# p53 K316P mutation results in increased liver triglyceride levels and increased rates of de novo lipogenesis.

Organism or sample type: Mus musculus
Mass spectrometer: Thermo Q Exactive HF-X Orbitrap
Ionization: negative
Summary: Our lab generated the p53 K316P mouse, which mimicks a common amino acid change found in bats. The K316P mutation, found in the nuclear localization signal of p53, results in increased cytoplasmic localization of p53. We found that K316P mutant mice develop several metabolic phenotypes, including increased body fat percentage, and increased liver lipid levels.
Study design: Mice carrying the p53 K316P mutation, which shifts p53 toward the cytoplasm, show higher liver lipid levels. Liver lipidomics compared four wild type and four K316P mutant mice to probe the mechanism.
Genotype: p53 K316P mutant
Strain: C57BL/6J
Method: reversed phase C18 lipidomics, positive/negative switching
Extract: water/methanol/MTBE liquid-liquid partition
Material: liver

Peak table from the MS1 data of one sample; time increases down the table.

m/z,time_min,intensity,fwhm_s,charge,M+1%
312.992,2.99,4.7e4,8,-,-
502.295,3.00,6.7e4,6,-,-
442.019,3.02,7.6e4,26,-,-
431.014,3.02,7.1e4,18,-,-
862.629,3.05,1.9e5,9,-,-
344.998,3.05,7.3e4,10,-,-
354.982,3.05,7.0e4,8,-,-
322.994,3.05,7.0e4,13,-,-
380.998,3.07,6.6e4,11,-,-
464.998,3.09,9.9e4,20,-,-
473.283,3.09,8.3e4,14,-,-
405.016,3.09,8.0e4,14,-,-
356.998,3.09,7.8e4,14,-,-
218.750,3.09,7.1e4,9,-,-
490.995,3.09,7.1e4,14,-,-
218.988,3.09,6.3e4,17,-,-
430.995,3.14,6.3e4,23,-,-
400.985,3.16,7.7e4,12,-,-
862.606,3.18,2.6e5,11,-,-
418.994,3.18,1.3e5,12,-,-
466.354,3.20,1.3e5,23,-,-
498.043,3.20,1.2e5,36,-,-
242.986,3.20,1.1e5,16,-,-
360.991,3.20,1.0e5,29,-,-
437.023,3.20,1.0e5,16,-,-
485.279,3.20,1.0e5,30,-,-
204.989,3.20,9.3e4,26,-,-
401.004,3.20,8.9e4,7,-,-
216.989,3.22,1.5e5,24,-,-
676.306,3.22,1.4e5,17,-,-
254.986,3.22,1.2e5,45,-,-
441.253,3.25,1.5e5,19,-,-
480.116,3.25,1.4e5,11,-,-
1265.981,3.25,1.3e5,42,-,-
537.157,3.25,1.3e5,12,-,-
247.000,3.25,9.4e4,8,-,-
511.001,3.25,8.8e4,11,-,-
640.256,3.27,3.4e5,21,-,-
381.232,3.27,1.2e5,15,-,-
373.010,3.27,1.1e5,18,-,-
